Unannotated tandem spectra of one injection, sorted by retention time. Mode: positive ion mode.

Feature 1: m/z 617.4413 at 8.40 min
- DOMINANT, >30%: 617.4424
- INTERMEDIATE, 10-30%: 333.1679, 335.1771, 614.4244, 614.4567, 615.4467
- MINOR, <10%: 107.0503, 115.0475, 123.1143, 221.1079, 237.1181, 274.1490, 274.1787, 279.1166, 318.2421, 333.2161, 357.1617, 359.1866, 359.1991, 362.2459, 365.1415, 485.3597

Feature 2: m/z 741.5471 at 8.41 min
- DOMINANT, >30%: 485.2875, 487.3064, 739.5558, 741.5410
- INTERMEDIATE, 10-30%: 75.0117, 158.9631, 226.9476, 265.9651, 277.1434, 335.2351, 337.1200, 427.2403, 443.3625, 483.2747, 488.3179, 537.7178, 737.5783, 738.0391, 738.2120, 738.5111, 739.5121, 740.0014

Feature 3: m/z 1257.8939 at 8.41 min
- DOMINANT, >30%: 1257.9056
- INTERMEDIATE, 10-30%: 82.8932, 402.1848, 430.9093, 546.4821, 842.9327, 885.3564, 887.6595
- MINOR, <10%: 132.9863, 158.9636, 226.9603, 243.7627, 347.3168, 357.2331, 405.9501, 443.2279, 598.4535, 711.3920, 760.5133, 915.6330, 985.4823, 990.6829

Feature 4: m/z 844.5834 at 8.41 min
- DOMINANT, >30%: 177.0530, 226.9559, 532.3593, 559.3291, 653.6670, 841.5754, 841.6691, 842.5987, 843.0801
- INTERMEDIATE, 10-30%: 186.0279, 203.1440, 265.9582, 461.3781, 499.5175, 505.4101, 529.3538, 566.8761, 688.5031, 804.2382, 828.6756, 841.4706, 842.3209

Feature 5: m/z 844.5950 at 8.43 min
- DOMINANT, >30%: 841.6830, 844.5887
- INTERMEDIATE, 10-30%: 133.1024, 197.9744, 247.1269, 320.0178, 417.2249, 429.2190, 461.3390, 529.3513, 531.3588, 545.3987, 585.3298, 587.3541, 589.3342, 589.3643, 809.0659, 815.0612, 841.5788, 842.4524, 842.5790, 843.0820

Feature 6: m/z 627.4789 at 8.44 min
- DOMINANT, >30%: 627.4783
- INTERMEDIATE, 10-30%: 311.2245, 343.1816, 344.1912, 345.2051, 373.1839, 625.4315, 625.4775, 625.9221
- MINOR, <10%: 211.1132, 329.1921, 340.8533, 346.2061, 357.2018, 372.2550, 373.2338, 380.3282, 429.2867, 476.3993, 503.4300, 561.4203, 618.4291

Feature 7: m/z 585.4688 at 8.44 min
- DOMINANT, >30%: 301.1808, 583.4481, 585.4719
- INTERMEDIATE, 10-30%: 100.0715, 118.0051, 235.1254, 284.1815, 284.2184, 297.2990, 305.1758, 317.1700, 318.1796, 320.2378, 327.1923, 331.2213, 332.2219, 518.3925, 582.4130, 582.4552, 582.8889, 583.8687
- MINOR, <10%: 226.9603

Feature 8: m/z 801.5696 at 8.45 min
- DOMINANT, >30%: 801.5665
- INTERMEDIATE, 10-30%: 125.0587, 165.0592, 167.1021, 226.9510, 387.2310, 420.4839, 435.2374, 457.3278, 487.3029, 503.2956, 517.2653, 545.3339, 547.3704, 605.4240, 639.9702, 718.5037, 765.5753, 797.5784, 797.6300, 799.5722, 799.6315

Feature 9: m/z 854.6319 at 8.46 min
- DOMINANT, >30%: 854.6315
- INTERMEDIATE, 10-30%: 105.0737, 158.9688, 159.0804, 226.9583, 231.1477, 243.1631, 269.1096, 292.0661, 315.1976, 375.1802, 403.2449, 419.2351, 599.4532, 600.4341, 601.3861, 623.4073, 627.3906, 644.1166, 674.5515, 823.5547, 851.6149

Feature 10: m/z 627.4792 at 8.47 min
- DOMINANT, >30%: 627.4761
- INTERMEDIATE, 10-30%: 313.2018, 345.2018, 371.2394, 625.4340
- MINOR, <10%: 155.0677, 185.1301, 192.7972, 212.0962, 287.1629, 301.1763, 311.2984, 343.1761, 343.2070, 347.2126, 374.0554, 411.3543, 488.8305, 518.4183, 594.4083, 624.4552, 625.4552

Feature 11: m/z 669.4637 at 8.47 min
- DOMINANT, >30%: 669.4634
- INTERMEDIATE, 10-30%: 226.9494, 361.2373, 667.4738
- MINOR, <10%: 283.2682, 288.1670, 344.2383, 346.2298, 391.2906, 415.2047, 415.2584, 417.2188, 523.2924, 537.3643, 553.4201, 625.3035, 634.0660, 665.9612, 666.5050, 666.8098, 667.1097, 667.3439

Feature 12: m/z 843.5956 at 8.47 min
- DOMINANT, >30%: 841.5963, 843.5891
- INTERMEDIATE, 10-30%: 226.9530, 362.9262, 605.4057, 839.6603
- MINOR, <10%: 243.1716, 283.2028, 363.1939, 365.1368, 385.1940, 495.2926, 495.3280, 602.4736, 627.4572, 702.8691, 725.4907, 777.6171, 793.9805, 824.8228, 840.5829, 841.2339

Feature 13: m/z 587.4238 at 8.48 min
- DOMINANT, >30%: 317.1722, 585.4675, 587.4214
- INTERMEDIATE, 10-30%: 133.1048, 164.9851, 174.1298, 215.0603, 226.9489, 303.1567, 305.1696, 307.1821, 308.1896, 313.2616, 318.1766, 318.2190, 330.2240, 333.2046, 417.3084, 427.3775, 522.4330, 584.4324, 584.4622

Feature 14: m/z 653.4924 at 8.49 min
- DOMINANT, >30%: 401.2271, 653.4938
- INTERMEDIATE, 10-30%: 123.1245, 187.1077, 203.2334, 233.0889, 239.1480, 243.1065, 255.1517, 317.1708, 371.2345, 374.2206, 385.2198, 396.7532, 399.2032, 401.3019, 618.4161, 650.4556, 650.4764, 651.4599, 651.4913, 651.9365

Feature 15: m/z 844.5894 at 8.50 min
- DOMINANT, >30%: 844.5833
- INTERMEDIATE, 10-30%: 226.9521, 265.9590, 381.2737, 561.3951, 841.6580, 842.4855, 842.5927
- MINOR, <10%: 145.1124, 219.0385, 248.1019, 531.3148, 576.9730, 646.9488, 705.5071, 762.5442, 773.5798, 840.6255, 841.5783, 842.6580, 842.7367, 843.0783

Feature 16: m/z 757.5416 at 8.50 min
- DOMINANT, >30%: 351.2054, 501.2819, 757.5428
- INTERMEDIATE, 10-30%: 109.1148, 176.0399, 274.1374, 365.1898, 401.2581, 426.2885, 449.3287, 460.2823, 473.2563, 483.2844, 489.2831, 503.2879, 515.3810, 520.3122, 601.4420, 669.4728, 753.4984, 754.5264, 755.5494

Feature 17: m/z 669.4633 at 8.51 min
- DOMINANT, >30%: 669.4628
- MINOR, <10%: 225.0981, 226.9495, 265.9628, 294.9402, 317.1650, 361.2302, 371.2450, 384.2262, 385.2013, 389.2156, 413.2675, 505.3930, 603.4449, 614.4310, 661.4866, 665.9537, 666.4715, 667.3929, 667.4863, 667.7851, 667.9538

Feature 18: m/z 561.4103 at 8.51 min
- DOMINANT, >30%: 561.4070
- INTERMEDIATE, 10-30%: 277.1580, 279.1611, 303.2555, 468.3459, 558.4189, 559.4146, 559.5123
- MINOR, <10%: 156.9501, 242.0255, 248.9168, 261.1429, 275.1522, 304.2016, 305.1943, 311.2828, 375.2018, 463.2645, 494.3538, 503.4235, 517.3270, 558.4874

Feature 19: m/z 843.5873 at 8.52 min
- DOMINANT, >30%: 843.5864
- INTERMEDIATE, 10-30%: 841.6433
- MINOR, <10%: 111.0425, 299.1006, 365.1477, 377.2355, 439.3107, 482.7421, 551.4026, 557.3748, 566.8862, 615.4612, 632.9090, 746.1810, 773.5654, 780.5690, 810.2720, 818.8815, 840.5344, 840.5815, 840.6409, 841.0934

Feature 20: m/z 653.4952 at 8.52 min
- DOMINANT, >30%: 401.2265, 653.4985
- INTERMEDIATE, 10-30%: 107.0886, 146.1033, 149.1135, 163.1104, 192.8079, 255.0181, 259.1725, 269.2208, 309.1989, 317.1614, 319.1556, 356.2164, 371.2317, 399.2106, 402.2332, 485.3364, 534.3393, 650.4885, 651.4883, 651.9939

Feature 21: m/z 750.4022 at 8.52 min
- DOMINANT, >30%: 693.3435, 709.3756, 710.3821, 711.3796, 712.3768
- INTERMEDIATE, 10-30%: 431.1208, 469.2852, 669.4487, 690.4659, 695.3470, 748.5131
- MINOR, <10%: 299.0168, 387.2006, 491.1891, 521.2225, 575.4283, 617.3594, 631.4308, 637.2830, 669.9756, 694.3478, 746.5182

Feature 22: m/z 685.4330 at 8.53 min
- DOMINANT, >30%: 685.4335
- INTERMEDIATE, 10-30%: 401.2281
- MINOR, <10%: 93.0862, 167.0658, 230.1176, 330.2063, 331.2080, 343.2324, 345.1986, 361.2317, 373.1949, 401.2636, 402.2366, 403.2461, 405.2652, 418.2193, 429.2582, 615.4963, 632.1505, 681.5481, 683.4828, 683.4951

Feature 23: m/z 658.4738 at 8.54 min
- DOMINANT, >30%: 401.2310, 402.2265, 658.4698
- INTERMEDIATE, 10-30%: 173.1496, 214.1561, 317.1662, 655.4864
- MINOR, <10%: 191.0646, 231.1908, 301.1684, 311.2259, 369.2650, 375.2096, 375.2424, 377.2219, 403.2435, 405.2194, 457.3094, 584.4446, 654.4603, 654.9424, 656.4838

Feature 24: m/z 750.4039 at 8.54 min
- DOMINANT, >30%: 709.3790, 710.3817, 711.3782, 712.3817
- INTERMEDIATE, 10-30%: 693.3458, 694.3386, 695.3484, 747.5365
- MINOR, <10%: 269.0932, 301.0373, 315.0724, 331.1411, 335.0661, 339.1405, 387.2002, 488.1718, 521.2241, 669.4744, 670.4648, 685.4304, 709.4548, 713.3806

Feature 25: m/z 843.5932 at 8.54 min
- DOMINANT, >30%: 843.5853
- INTERMEDIATE, 10-30%: 841.5905, 841.6358
- MINOR, <10%: 187.1162, 226.9461, 245.1171, 265.9615, 290.2030, 313.8113, 330.2208, 335.1716, 531.4030, 533.4107, 547.3306, 585.3295, 751.5648, 802.5380, 808.0264, 825.5322, 830.3155, 840.5948, 841.2345

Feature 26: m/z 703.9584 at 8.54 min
- DOMINANT, >30%: 226.9520, 669.4625, 669.9673, 670.4695, 701.4967
- INTERMEDIATE, 10-30%: 365.1330, 551.3178, 663.4501, 670.9686
- MINOR, <10%: 261.1389, 361.2285, 362.9248, 415.3127, 417.2219, 419.2360, 420.2428, 430.9114, 607.3951, 668.4526, 668.9514, 700.4623, 701.3831

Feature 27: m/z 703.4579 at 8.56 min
- DOMINANT, >30%: 669.4644, 669.9694, 670.4684
- INTERMEDIATE, 10-30%: 226.9498, 670.9708, 701.5154
- MINOR, <10%: 158.9615, 261.1237, 294.9334, 362.9280, 365.1368, 391.1663, 417.2274, 430.9165, 459.3421, 551.3270, 607.3813, 663.4553, 671.4597, 699.5482, 700.4750, 700.5096

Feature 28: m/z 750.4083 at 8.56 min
- DOMINANT, >30%: 709.3817, 710.3818, 711.3793
- INTERMEDIATE, 10-30%: 685.4349, 693.3514, 694.3505, 695.3512, 712.3845, 747.5369, 748.5271
- MINOR, <10%: 147.1228, 251.0863, 331.1424, 332.1490, 387.2062, 409.2373, 441.2977, 469.2671, 487.1828, 488.1952, 669.4554, 670.4767

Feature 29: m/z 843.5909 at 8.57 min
- DOMINANT, >30%: 843.5918
- MINOR, <10%: 129.9829, 143.0841, 147.0864, 173.1505, 176.1278, 231.1420, 265.9601, 315.1628, 341.6913, 363.0060, 365.1477, 431.9214, 601.4672, 638.4675, 772.5275, 809.0317, 814.4876, 839.6158, 840.6077, 841.5145, 841.6000

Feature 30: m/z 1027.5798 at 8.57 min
- DOMINANT, >30%: 365.1351, 366.1380
- INTERMEDIATE, 10-30%: 365.1803, 685.4314
- MINOR, <10%: 53.0443, 158.9656, 191.1053, 226.9488, 249.1441, 362.2399, 362.9354, 363.1765, 363.2265, 365.0775, 367.1410, 473.3581, 659.4642, 681.4701, 686.4358, 687.4385, 700.4890, 1025.7058

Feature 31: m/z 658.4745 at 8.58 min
- DOMINANT, >30%: 173.1521, 401.2295
- INTERMEDIATE, 10-30%: 115.1097, 185.1322, 214.1542, 233.0752, 289.2311, 371.2339, 375.2113, 402.2300, 411.3611, 427.3030, 495.2670, 551.3289, 559.4140, 631.9357, 654.9637, 655.4531, 655.4933, 656.4445, 656.5013, 658.4709

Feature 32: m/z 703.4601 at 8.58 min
- DOMINANT, >30%: 669.4658, 669.9664, 670.4675
- INTERMEDIATE, 10-30%: 226.9498, 701.4927
- MINOR, <10%: 158.9635, 227.9588, 261.1459, 300.1690, 345.2044, 362.9236, 365.1333, 417.2219, 495.2610, 498.8998, 576.4738, 607.4056, 663.4613, 668.4501, 670.9717, 671.4691, 699.4984

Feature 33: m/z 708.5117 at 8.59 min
- DOMINANT, >30%: 327.0766, 383.1420, 439.2020, 440.2025, 495.2693, 551.3295, 663.4500, 670.9637, 706.5085, 706.5557
- INTERMEDIATE, 10-30%: 496.2717, 552.3345, 607.3794, 663.5141, 669.4713, 670.4579, 671.4637, 705.5076, 705.8319, 706.1629, 706.9914, 708.5126

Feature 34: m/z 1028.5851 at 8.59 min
- DOMINANT, >30%: 365.1350
- INTERMEDIATE, 10-30%: 366.1389, 685.4293, 686.4423
- MINOR, <10%: 226.9515, 243.0960, 362.9201, 367.1400, 401.9274, 687.4386, 1024.7328, 1025.7695, 1026.7019

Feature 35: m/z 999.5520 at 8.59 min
- DOMINANT, >30%: 337.1026
- INTERMEDIATE, 10-30%: 129.9870, 226.9539, 335.1845, 338.1068, 685.4370, 686.4371, 995.6794
- MINOR, <10%: 191.1089, 265.9530, 333.1768, 336.0866, 336.4075, 337.2026, 339.1097, 501.2597, 698.4603, 729.5030, 885.6353, 996.7192, 997.6373, 997.7211

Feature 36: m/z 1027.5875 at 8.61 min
- DOMINANT, >30%: 365.1375
- INTERMEDIATE, 10-30%: 226.9551, 366.1440, 685.4374
- MINOR, <10%: 135.0077, 158.9688, 171.1787, 243.0984, 265.9640, 349.2399, 362.2408, 364.1829, 365.1866, 366.2016, 367.1442, 532.4614, 686.4456, 1023.6764, 1024.6980, 1024.7631, 1025.6888, 1025.7438

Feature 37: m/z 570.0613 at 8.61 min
- DOMINANT, >30%: 226.9538, 570.0573
- INTERMEDIATE, 10-30%: 158.9652, 301.1825, 302.1859, 317.1972, 551.0251, 567.4250
- MINOR, <10%: 95.0831, 129.9882, 160.9730, 213.1156, 251.1969, 265.9598, 279.1737, 301.3396, 327.2522, 329.2517, 434.9702, 499.3790, 555.7122, 568.3745

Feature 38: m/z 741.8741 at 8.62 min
- DOMINANT, >30%: 129.9867, 226.9556, 265.9632, 485.2822, 670.4785, 739.5415
- INTERMEDIATE, 10-30%: 280.2812, 322.9676, 333.9716, 389.2564, 405.2662, 485.0520, 547.5251, 634.2264, 657.4514, 669.9528, 705.4869, 713.3839, 724.5810, 725.1646, 739.1785, 739.7381

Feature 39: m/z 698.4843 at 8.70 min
- DOMINANT, >30%: 698.4869
- INTERMEDIATE, 10-30%: 226.9512, 430.9111, 695.5366, 696.5057
- MINOR, <10%: 224.0174, 313.1641, 362.9203, 417.2201, 418.2173, 545.3237, 616.6094, 629.0107, 669.4602, 669.4976, 675.4507, 684.4159, 694.5435, 695.4849, 695.4988, 695.9794, 696.6431

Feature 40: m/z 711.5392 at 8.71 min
- DOMINANT, >30%: 711.5364
- INTERMEDIATE, 10-30%: 153.0542, 164.9196, 232.9084, 346.8342, 365.1364, 371.2390, 371.2965, 383.2074, 403.2494, 430.2882, 431.2798, 470.8085, 545.8718, 645.4360, 655.4916, 692.8066, 709.5382
- MINOR, <10%: 73.9218, 178.1310, 313.1988, 574.3702

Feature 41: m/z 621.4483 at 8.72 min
- DOMINANT, >30%: 619.4561, 621.4479
- INTERMEDIATE, 10-30%: 159.1181, 164.9229, 211.0943, 335.1858, 362.2343, 433.3527, 618.4324, 618.4743
- MINOR, <10%: 53.0239, 237.1571, 341.1972, 363.2495, 434.3400, 465.3016, 487.3160, 525.0601, 575.8386, 589.2529, 618.1012, 618.9256

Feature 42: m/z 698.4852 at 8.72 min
- DOMINANT, >30%: 698.4862
- INTERMEDIATE, 10-30%: 226.9520
- MINOR, <10%: 251.1376, 289.1948, 311.2946, 349.2602, 362.9247, 417.2273, 445.2600, 606.4742, 613.3939, 627.4553, 629.4891, 661.9831, 667.4573, 669.4651, 669.5146, 695.4293, 695.5339, 695.5914, 696.4753, 696.5083

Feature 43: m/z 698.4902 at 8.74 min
- DOMINANT, >30%: 698.4897
- MINOR, <10%: 142.9395, 158.9690, 215.0210, 226.9541, 362.9325, 384.3231, 387.2188, 401.2289, 417.2267, 417.2520, 418.2177, 504.2893, 586.4304, 630.8650, 636.7071, 675.9653, 676.7720, 695.5325, 695.5905, 696.4641, 696.9435

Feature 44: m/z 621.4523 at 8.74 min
- DOMINANT, >30%: 621.4517
- INTERMEDIATE, 10-30%: 164.9213, 361.2490, 619.4592
- MINOR, <10%: 91.0603, 117.0721, 123.0372, 129.9886, 133.0645, 210.1157, 211.0943, 307.2047, 341.1760, 362.2406, 363.2306, 391.8246, 433.3484, 445.1899, 571.5404, 585.9393, 605.3366, 618.4905

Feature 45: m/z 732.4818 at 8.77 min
- DOMINANT, >30%: 698.4865, 698.9899
- INTERMEDIATE, 10-30%: 699.4872, 699.9922, 700.5014, 730.5402
- MINOR, <10%: 226.9534, 226.9798, 232.9100, 362.9212, 495.3349, 519.3994, 660.8546, 661.4528, 686.8332, 697.9783, 698.7350, 728.5108, 729.4525, 729.5197, 729.5409, 730.4827

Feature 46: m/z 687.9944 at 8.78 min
- DOMINANT, >30%: 164.9190, 173.1566, 401.2328, 685.4378, 685.4993, 686.1396, 686.4754
- INTERMEDIATE, 10-30%: 185.1348, 231.1937, 271.9193, 311.2217, 371.2422, 375.1888, 379.2474, 404.2568, 406.2664, 417.4161, 431.2706, 602.4304, 684.4841, 684.9683, 686.2567

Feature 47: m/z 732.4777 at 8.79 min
- DOMINANT, >30%: 698.4855, 698.9890, 699.4847
- INTERMEDIATE, 10-30%: 699.9875, 730.5243
- MINOR, <10%: 164.9184, 189.0525, 226.9519, 226.9823, 417.2265, 421.2315, 445.2570, 454.9746, 479.3419, 697.4772, 698.7823, 698.9200, 700.4948, 706.4679, 728.9831, 729.5385, 730.4821

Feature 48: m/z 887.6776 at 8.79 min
- DOMINANT, >30%: 887.6780
- INTERMEDIATE, 10-30%: 164.9159, 226.9589, 629.3999, 631.4233, 885.6402
- MINOR, <10%: 129.9888, 195.1071, 217.1245, 340.1852, 428.2379, 477.3326, 530.3358, 614.4035, 627.3952, 632.4147, 747.5148, 749.0488, 801.5968, 816.9962, 883.6816, 884.6344

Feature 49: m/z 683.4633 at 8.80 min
- DOMINANT, >30%: 173.1540, 214.1520, 401.2284, 402.2378, 628.4274, 679.5482, 681.4682, 681.5138
- INTERMEDIATE, 10-30%: 164.9178, 260.1796, 272.2023, 403.2384, 429.2863, 485.3612, 545.3633, 566.4337, 601.4160, 615.4587, 617.4902, 618.4783, 619.4883, 680.5433

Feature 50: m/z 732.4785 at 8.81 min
- DOMINANT, >30%: 698.4880, 698.9869
- INTERMEDIATE, 10-30%: 699.4912, 699.9926
- MINOR, <10%: 226.9529, 243.9474, 362.9272, 697.9730, 699.0695, 729.5337, 730.5181, 730.5327, 730.5496

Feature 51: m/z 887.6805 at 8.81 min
- DOMINANT, >30%: 887.6783
- INTERMEDIATE, 10-30%: 226.9523, 265.9619, 631.4146, 885.6434
- MINOR, <10%: 50.0324, 112.0343, 129.9931, 164.9194, 166.0629, 267.1317, 498.2887, 576.4790, 579.2994, 597.6196, 601.3892, 629.4005, 630.4865, 632.4080, 632.4545, 748.5443, 883.6187

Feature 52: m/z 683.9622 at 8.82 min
- DOMINANT, >30%: 173.1552, 226.9501, 401.2242, 402.2346, 543.3926, 680.5571, 681.4891, 683.9670
- INTERMEDIATE, 10-30%: 231.1967, 233.1727, 289.2344, 311.2159, 347.2865, 363.2589, 371.2375, 399.2175, 403.2489, 475.3849, 527.4127, 559.3863, 618.4730, 681.5181

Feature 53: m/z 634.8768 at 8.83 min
- DOMINANT, >30%: 226.9517
- INTERMEDIATE, 10-30%: 158.9656, 201.8165, 223.9968, 227.9553, 321.0038, 321.1677, 327.0746, 341.2136, 347.2220, 348.2192, 351.2256, 362.9283, 368.1310, 430.9042, 590.3887, 613.5622, 631.4809, 632.4386, 632.7206, 633.0825, 633.1876

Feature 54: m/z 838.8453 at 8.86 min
- DOMINANT, >30%: 226.9516, 362.9291, 430.9144, 498.9069, 566.8819
- INTERMEDIATE, 10-30%: 243.9455, 269.1375, 282.9831, 294.9432, 309.1481, 350.2946, 435.2795, 495.2901, 499.9027, 567.8900, 625.4406, 634.8771, 699.0182, 803.0732, 819.9163, 836.2761, 836.6184

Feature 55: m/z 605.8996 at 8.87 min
- DOMINANT, >30%: 129.9843, 226.9505, 265.9605, 319.1861, 320.1933, 603.4592, 603.5165
- INTERMEDIATE, 10-30%: 107.0789, 158.9594, 209.0872, 217.1220, 268.9591, 293.2034, 307.1975, 314.0694, 365.1315, 366.1556, 380.2856, 543.4405, 572.4157, 602.9379, 603.9139

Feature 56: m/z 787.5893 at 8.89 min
- DOMINANT, >30%: 785.5807, 787.5897
- INTERMEDIATE, 10-30%: 226.9489, 297.9918, 316.0632, 329.8633, 333.1653, 501.2766, 502.2860, 529.3439, 715.5463, 783.5603, 784.5378, 784.5870, 785.0072
- MINOR, <10%: 281.1223, 429.2879, 463.2061, 474.9634, 587.4245, 717.5469, 764.8652

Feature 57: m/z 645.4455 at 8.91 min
- DOMINANT, >30%: 93.0673, 149.1314, 167.0201, 215.0730, 226.9487, 233.0790, 233.1569, 333.1727, 367.2212, 385.2333, 391.2395, 480.8245, 617.8355, 643.4901, 643.5243
- INTERMEDIATE, 10-30%: 129.9897, 159.1184, 234.0812, 236.9849, 365.1308, 389.2274, 395.3737

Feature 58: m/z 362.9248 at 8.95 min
- DOMINANT, >30%: 145.0999, 158.9660, 226.9494, 243.1032, 244.0965, 351.0095, 361.2447
- INTERMEDIATE, 10-30%: 65.0562, 95.9046, 105.0391, 105.0534, 129.9944, 229.0845, 257.2310, 277.9709, 303.1391, 317.1991, 319.2281, 328.8748, 360.2434, 361.2001, 361.3102

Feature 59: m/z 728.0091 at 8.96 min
- DOMINANT, >30%: 728.0123
- INTERMEDIATE, 10-30%: 685.4323, 698.4805, 698.9968, 709.5831, 725.5110, 725.5571, 725.5754, 726.5045
- MINOR, <10%: 226.9525, 262.2542, 459.8830, 469.9286, 547.5281, 593.4495, 594.4465, 699.4787, 705.8229, 724.5728, 724.8275, 725.1636, 726.0034

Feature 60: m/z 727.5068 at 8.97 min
- DOMINANT, >30%: 727.5073
- INTERMEDIATE, 10-30%: 725.5135
- MINOR, <10%: 158.9665, 252.8676, 262.2528, 280.2704, 417.2163, 431.2766, 546.5178, 595.4918, 685.4310, 686.4390, 698.4785, 704.6228, 723.4877, 723.5732, 724.5334, 724.8309, 725.0103, 725.1782, 725.5753, 725.6719

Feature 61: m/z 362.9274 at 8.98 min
- DOMINANT, >30%: 158.9623, 226.9513
- INTERMEDIATE, 10-30%: 69.9370, 90.9807, 105.0412, 111.0430, 148.1130, 224.0948, 228.9762, 243.0985, 244.0944, 244.2684, 253.8330, 285.8606, 292.1513, 307.1516, 340.2224, 345.1587, 345.1956, 347.1899, 357.2171, 361.2083

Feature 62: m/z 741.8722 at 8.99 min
- DOMINANT, >30%: 129.9874, 158.9627, 226.9544, 261.2266, 265.9659, 405.8689, 485.2860, 486.2961, 487.3030, 712.5150, 738.5142, 740.1603
- INTERMEDIATE, 10-30%: 244.1255, 362.2256, 401.9525, 457.2941, 513.3508, 563.8628, 660.4547, 668.8674, 726.1091, 739.5466

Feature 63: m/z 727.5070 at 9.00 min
- DOMINANT, >30%: 727.5063
- MINOR, <10%: 262.2535, 264.2658, 376.9037, 460.3518, 468.2787, 473.3258, 591.4945, 685.4332, 686.4471, 698.4881, 707.4911, 713.9905, 724.5259, 724.5704, 724.7552, 724.8318, 725.1745, 725.5107, 725.5444, 725.8206, 725.9785

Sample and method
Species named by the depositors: Homo sapiens
MS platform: maXis
Preparation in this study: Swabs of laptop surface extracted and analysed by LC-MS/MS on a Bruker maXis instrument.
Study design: Swab samples were collected from a laptop surface and analysed by LC-MS/MS to profile surface chemistry.
Setting: laptop surface
Material: laptop surface swab
Data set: laptop v3
